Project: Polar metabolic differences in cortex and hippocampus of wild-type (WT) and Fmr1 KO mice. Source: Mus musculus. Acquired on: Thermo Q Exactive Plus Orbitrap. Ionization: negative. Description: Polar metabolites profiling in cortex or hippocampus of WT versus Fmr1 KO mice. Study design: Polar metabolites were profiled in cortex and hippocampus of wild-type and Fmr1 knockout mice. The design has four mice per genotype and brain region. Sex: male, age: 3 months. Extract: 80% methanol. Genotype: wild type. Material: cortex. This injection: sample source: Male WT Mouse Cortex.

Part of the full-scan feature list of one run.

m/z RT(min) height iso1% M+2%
94.003 3.91 3.8e4 - -
191.082 3.93 3.2e5 - -
805.382 3.93 9.0e4 - -
610.792 3.93 7.6e4 71 -
806.051 3.93 7.2e4 - -
166.050 3.93 5.0e4 - -
131.070 3.93 4.0e4 - -
134.040 3.95 1.9e5 - -
134.061 3.95 8.3e4 - -
110.999 3.95 6.8e4 - -
604.788 3.95 5.3e4 - -
329.085 3.98 1.7e5 - -
165.018 3.98 4.4e4 - -
134.035 4.00 2.2e5 - -
91.029 4.03 3.7e5 - -
150.066 4.03 2.1e5 - -
448.041 4.03 2.0e5 - -
348.157 4.03 1.3e5 20 -
160.051 4.03 9.6e4 - -
202.073 4.03 9.4e4 - -
119.024 4.03 8.3e4 - -
116.024 4.03 8.2e4 - -
96.055 4.03 8.1e4 - -
214.073 4.03 6.8e4 - -
89.013 4.03 6.3e4 - -
174.078 4.03 6.2e4 - -
243.099 4.03 5.5e4 - -
211.073 4.03 5.3e4 - -
191.093 4.03 4.7e4 - -
94.029 4.03 4.5e4 - -
364.107 4.03 4.4e4 - -
155.070 4.03 4.2e4 - -
121.040 4.05 3.7e5 - -
121.028 4.05 2.9e5 - -
134.041 4.05 2.6e5 - -
204.066 4.05 9.2e4 - -
134.057 4.05 6.6e4 - -
187.108 4.07 2.2e5 13 -
267.093 4.07 1.1e5 - -
212.002 4.07 8.2e4 - -
447.044 4.07 4.9e4 - -
454.206 4.07 4.0e4 - -
592.282 4.08 5.0e4 53 -
134.051 4.10 3.4e5 - -
265.148 4.10 2.1e5 - -
134.036 4.10 1.7e5 - -
252.088 4.10 7.9e4 - -
806.051 4.10 5.7e4 - -
140.071 4.10 3.7e4 - -
366.015 4.10 7.4e4 15 -
314.136 4.10 4.2e4 - -
134.041 4.12 3.3e5 - -
134.053 4.12 1.7e5 - -
134.030 4.12 1.0e5 - -
304.097 4.12 6.1e4 - -
484.217 4.12 4.3e4 - -
535.192 4.13 1.1e5 - -
289.075 4.13 7.7e4 - -
578.266 4.13 5.1e4 - -
555.169 4.14 2.9e5 - -
312.095 4.14 1.8e5 - -
808.271 4.14 1.1e5 34 -
204.033 4.14 7.2e4 - -
156.028 4.14 6.8e4 - -
350.072 4.14 6.0e4 - -
160.062 4.14 5.4e4 - -
571.143 4.14 5.4e4 - -
112.039 4.14 5.2e4 - -
194.029 4.14 4.5e4 - -
166.065 4.14 3.7e4 - -
449.042 4.15 4.0e4 - -
302.066 4.17 2.9e5 14 42
258.146 4.17 2.8e5 17 -
114.055 4.17 2.7e5 - -
637.161 4.17 1.8e5 - -
222.077 4.17 1.1e5 - -
304.045 4.17 8.8e4 13 -
267.146 4.17 6.7e4 14 -
193.036 4.17 6.6e4 - -
932.501 4.17 6.5e4 - -
139.006 4.17 6.0e4 - -
459.131 4.17 5.8e4 - -
164.115 4.17 5.5e4 - -
466.102 4.17 4.8e4 - -
504.222 4.17 4.6e4 - -
577.151 4.17 8.3e4 - -
92.024 4.19 3.9e5 - -
105.045 4.19 2.8e5 - -
82.028 4.19 2.7e5 - -
122.035 4.19 2.4e5 - -
147.067 4.19 2.0e5 - -
170.996 4.19 1.9e5 - -
175.062 4.19 1.8e5 - -
93.008 4.19 1.3e5 - -
138.066 4.19 1.2e5 - -
477.178 4.19 1.1e5 - -
94.003 4.19 6.8e4 - -
152.045 4.19 6.3e4 - -
123.019 4.19 6.2e4 - -
150.030 4.19 6.1e4 - -
492.190 4.19 6.0e4 - -
325.108 4.19 6.0e4 14 -
120.019 4.19 6.0e4 - -
146.054 4.19 5.5e4 - -
191.057 4.19 5.3e4 - -
176.082 4.19 5.2e4 - -
158.035 4.19 5.2e4 - -
169.051 4.19 5.0e4 - -
332.061 4.19 4.7e4 - -
455.133 4.19 3.9e4 - -
638.163 4.20 5.5e4 - -
541.216 4.20 4.2e4 - -
134.062 4.22 1.3e5 - -
188.092 4.22 1.3e5 - -
223.075 4.22 7.7e4 - -
556.172 4.22 6.6e4 - -
636.164 4.22 4.8e4 - -
134.041 4.24 2.9e5 - -
485.201 4.24 2.8e5 27 -
238.108 4.24 6.2e4 - -
494.190 4.24 4.3e4 - -
134.030 4.26 8.6e4 - -
134.064 4.26 6.7e4 - -
124.039 4.26 4.0e4 - -
225.088 4.29 1.1e5 - -
155.045 4.29 9.9e4 - -
183.067 4.29 8.5e4 - -
218.122 4.29 6.5e4 - -
174.066 4.29 5.8e4 - -
215.103 4.29 5.5e4 - -
196.062 4.29 5.5e4 - -
218.113 4.29 5.4e4 - -
211.073 4.29 4.1e4 - -
186.114 4.29 4.1e4 - -
493.186 4.29 2.0e5 - -
456.131 4.29 7.1e4 - -
103.039 4.31 2.3e5 - -
526.019 4.31 3.8e4 - -
344.146 4.32 5.6e4 - -
189.033 4.34 2.7e5 - -
146.081 4.34 1.8e5 - -
328.064 4.34 8.8e4 - -
292.086 4.34 7.9e4 - -
162.957 4.34 3.7e4 - -
507.183 4.36 4.8e4 - -
221.093 4.36 3.6e4 - -
237.055 4.36 6.9e4 - -
161.082 4.38 8.2e4 - -
155.035 4.38 6.3e4 - -
230.104 4.38 4.6e4 - -
201.088 4.38 4.2e4 - -
717.694 4.38 4.1e4 - -
132.019 4.38 4.1e4 - -
219.044 4.38 4.0e4 - -
162.078 4.41 5.6e4 - -
208.028 4.41 4.4e4 - -
176.082 4.41 3.7e4 - -
91.029 4.43 3.4e5 - -
171.040 4.43 5.1e4 - -
168.049 4.43 5.0e4 - -
244.100 4.43 4.4e4 - -
219.101 4.43 4.1e4 - -
468.166 4.44 3.6e4 - -
215.067 4.46 2.1e5 - -
805.382 4.48 4.4e4 - -
198.954 4.48 3.8e4 - -
164.046 4.50 7.3e4 - -
135.066 4.50 5.6e4 - -
127.075 4.50 4.6e4 - -
321.081 4.50 4.5e4 - -
185.056 4.50 4.5e4 - -
178.061 4.50 4.2e4 - -
312.051 4.50 3.7e4 - -
445.200 4.51 5.9e4 - -
134.035 4.53 2.6e5 - -
437.214 4.53 2.2e5 - -
108.019 4.53 1.3e5 - -
146.071 4.53 1.3e5 - -
187.062 4.53 1.1e5 - -
137.034 4.53 1.1e5 - -
173.046 4.53 1.1e5 - -
146.035 4.53 8.2e4 - -
133.040 4.53 8.1e4 - -
133.059 4.53 7.5e4 - -
200.094 4.53 7.5e4 - -
158.046 4.53 7.4e4 - -
201.078 4.53 7.2e4 - -
400.055 4.53 6.7e4 - -
281.099 4.53 6.5e4 - -
152.045 4.53 6.3e4 - -
127.050 4.53 5.9e4 - -
137.060 4.53 5.8e4 - -
164.082 4.53 5.5e4 - -
166.061 4.53 5.0e4 - -
142.040 4.53 4.8e4 - -
94.029 4.53 4.6e4 - -
159.030 4.53 4.5e4 - -
146.054 4.53 4.1e4 - -
110.043 4.53 3.7e4 - -
322.077 4.53 1.8e5 11 -
240.085 4.58 1.2e5 - -
71.012 4.58 9.2e4 - -
144.029 4.58 5.2e4 - -
164.057 4.58 3.7e4 - -
110.975 4.60 2.3e5 - -
99.019 4.60 8.7e4 - -
134.071 4.60 7.2e4 - -
438.218 4.60 5.0e4 - -
88.039 4.62 3.8e5 - -
150.066 4.62 2.2e5 - -
210.078 4.62 9.6e4 - -
85.028 4.62 8.1e4 - -
212.094 4.62 7.4e4 - -
119.060 4.62 6.5e4 - -
174.078 4.62 6.3e4 - -
203.093 4.62 5.7e4 - -
251.051 4.62 3.7e4 - -
416.081 4.65 5.1e4 12 -
145.086 4.65 3.9e4 - -
90.970 4.65 3.7e4 - -
221.030 4.67 6.8e4 - -
518.145 4.67 3.7e4 21 -
93.016 4.70 4.5e4 - -
73.028 4.72 1.5e5 - -
167.001 4.72 1.2e5 - -
113.054 4.72 4.6e4 - -
484.156 4.72 3.9e4 23 -
470.159 4.72 5.5e4 - -
120.056 4.74 3.9e5 - -
76.969 4.74 3.9e5 - -
91.029 4.74 3.5e5 - -
90.008 4.74 3.5e5 - -
118.040 4.74 3.3e5 - -
105.045 4.74 3.3e5 - -
130.050 4.74 2.3e5 - -
172.062 4.74 1.7e5 - -
198.078 4.74 1.5e5 - -
146.071 4.74 1.4e5 - -
187.062 4.74 1.4e5 - -
185.082 4.74 1.4e5 - -
210.078 4.74 1.2e5 - -
116.024 4.74 1.2e5 - -
213.089 4.74 1.2e5 - -
133.040 4.74 1.1e5 - -
156.056 4.74 1.1e5 - -
119.024 4.74 1.0e5 - -
216.088 4.74 9.7e4 - -
146.035 4.74 9.5e4 - -
214.073 4.74 9.3e4 - -
188.056 4.74 9.1e4 - -
200.094 4.74 8.0e4 - -
196.062 4.74 7.6e4 - -
228.089 4.74 7.1e4 - -
174.077 4.74 7.1e4 - -
166.009 4.74 5.7e4 - -
255.100 4.74 5.0e4 - -
242.104 4.74 4.9e4 - -
226.073 4.74 4.6e4 - -
241.084 4.74 4.4e4 - -
266.116 4.74 4.2e4 - -
224.094 4.74 4.1e4 - -
278.116 4.74 3.8e4 - -
227.105 4.74 3.8e4 - -
122.024 4.74 3.8e4 - -
215.128 4.74 3.6e4 - -
167.016 4.77 6.9e4 - -
931.998 4.77 5.3e4 - -
147.044 4.82 2.1e5 - -
190.017 4.82 1.5e5 - -
107.049 4.82 5.4e4 - -
555.239 4.82 4.7e4 - -
189.131 4.82 4.7e4 - -
231.044 4.82 4.0e4 - -
157.051 4.84 3.5e5 - -
91.029 4.84 3.4e5 - -
408.141 4.84 3.4e5 23 3
148.051 4.84 3.0e5 - -
133.051 4.84 2.4e5 - -
122.035 4.84 2.0e5 - -
149.046 4.84 1.2e5 - -
184.062 4.84 7.8e4 - -
203.093 4.84 7.5e4 - -
79.956 4.84 6.9e4 - -
112.039 4.84 6.9e4 - -
327.085 4.84 5.0e4 - -
139.050 4.84 4.7e4 - -
103.998 4.84 4.7e4 - -
124.006 4.84 4.0e4 - -
190.072 4.86 1.0e5 - -
411.091 4.86 7.7e4 - -
434.088 4.86 7.1e4 - -
178.008 4.86 6.4e4 - -
169.061 4.86 5.5e4 - -
179.016 4.86 5.3e4 - -
430.123 4.87 4.4e4 21 -
265.044 4.89 3.3e5 11 -
200.056 4.89 9.5e4 - -
531.097 4.89 6.3e4 - -
159.102 4.89 4.5e4 - -
96.968 4.89 4.1e4 - -
306.058 4.91 2.9e5 13 -
130.086 4.91 1.7e5 - -
180.033 4.91 1.6e5 - -
494.122 4.91 1.5e5 - -
163.039 4.91 1.4e5 - -
110.024 4.91 1.1e5 - -
454.150 4.91 9.2e4 - -
106.980 4.91 8.5e4 - -
433.106 4.91 8.4e4 - -
425.014 4.91 7.1e4 - -
481.194 4.91 6.0e4 - -
152.034 4.91 5.4e4 - -
569.254 4.91 5.4e4 - -
140.071 4.91 4.4e4 - -
443.075 4.91 4.3e4 - -
182.988 4.91 3.8e4 - -
119.049 4.91 3.8e4 - -
135.044 4.94 2.1e5 - -
281.036 4.94 1.6e5 - -
281.018 4.94 6.1e4 10 -
175.012 4.94 3.8e4 - -
525.088 4.94 3.7e4 34 -
509.114 4.94 1.7e5 20 4
112.016 4.96 7.3e4 - -
178.024 4.96 7.2e4 - -
111.023 4.96 5.1e4 - -
280.042 4.96 4.7e4 - -
220.146 4.96 4.5e4 - -
83.024 4.98 3.8e5 - -
131.035 4.98 2.9e5 - -
91.029 4.98 2.8e5 - -
148.051 4.98 2.5e5 - -
90.008 4.98 2.1e5 - -
123.044 4.98 1.8e5 - -
136.050 4.98 1.8e5 - -
245.078 4.98 1.2e5 - -
178.025 4.98 9.7e4 - -
149.046 4.98 8.3e4 - -
146.035 4.98 8.1e4 - -
202.073 4.98 7.8e4 - -
305.037 4.98 7.6e4 - -
138.066 4.98 7.6e4 - -
213.089 4.98 7.6e4 - -
173.046 4.98 7.1e4 - -
214.073 4.98 5.5e4 - -
173.092 4.98 5.3e4 - -
164.046 4.98 5.2e4 - -
96.008 4.98 5.0e4 - -
134.071 4.98 5.0e4 - -
212.094 4.98 5.0e4 - -
203.093 4.98 4.7e4 - -
108.055 4.98 4.6e4 - -
108.038 4.98 4.4e4 - -
107.037 4.98 4.3e4 - -
158.071 4.98 4.3e4 - -
174.077 4.98 4.2e4 - -
211.073 4.98 4.0e4 - -
142.050 5.01 1.1e5 - -
179.016 5.01 9.0e4 - -
89.031 5.01 6.6e4 - -
278.072 5.01 5.9e4 - -
111.008 5.01 4.0e4 - -
151.039 5.01 3.8e4 - -
281.115 5.01 3.8e4 - -
151.050 5.01 3.7e4 - -
279.068 5.01 1.5e5 17 -
422.088 5.03 1.6e5 23 -
150.022 5.03 8.5e4 - -
79.956 5.03 5.0e4 - -
175.115 5.03 4.4e4 - -
340.083 5.06 1.9e5 - -
89.019 5.06 1.6e5 - -
156.066 5.06 1.2e5 - -
84.008 5.06 3.7e4 - -
404.131 5.08 1.0e5 17 -
199.999 5.08 6.6e4 - -
165.018 5.08 5.4e4 - -
423.065 5.08 5.0e4 - -
229.052 5.08 4.1e4 - -
121.040 5.10 2.9e5 - -
136.050 5.10 1.7e5 - -
401.083 5.10 1.3e5 - -
210.078 5.10 7.0e4 - -
183.067 5.10 6.5e4 - -
119.024 5.10 6.2e4 - -
119.060 5.10 6.0e4 - -
212.093 5.10 5.9e4 - -
125.034 5.10 5.6e4 - -
156.056 5.10 5.3e4 - -
184.062 5.10 5.2e4 - -
200.093 5.10 5.2e4 - -
116.024 5.10 5.0e4 - -
161.082 5.10 4.8e4 - -
333.094 5.10 4.8e4 - -
135.055 5.10 4.4e4 - -
123.019 5.10 4.0e4 - -
191.057 5.10 3.8e4 - -
437.068 5.13 1.1e5 - -
179.017 5.13 8.7e4 - -
413.168 5.13 3.7e4 - -
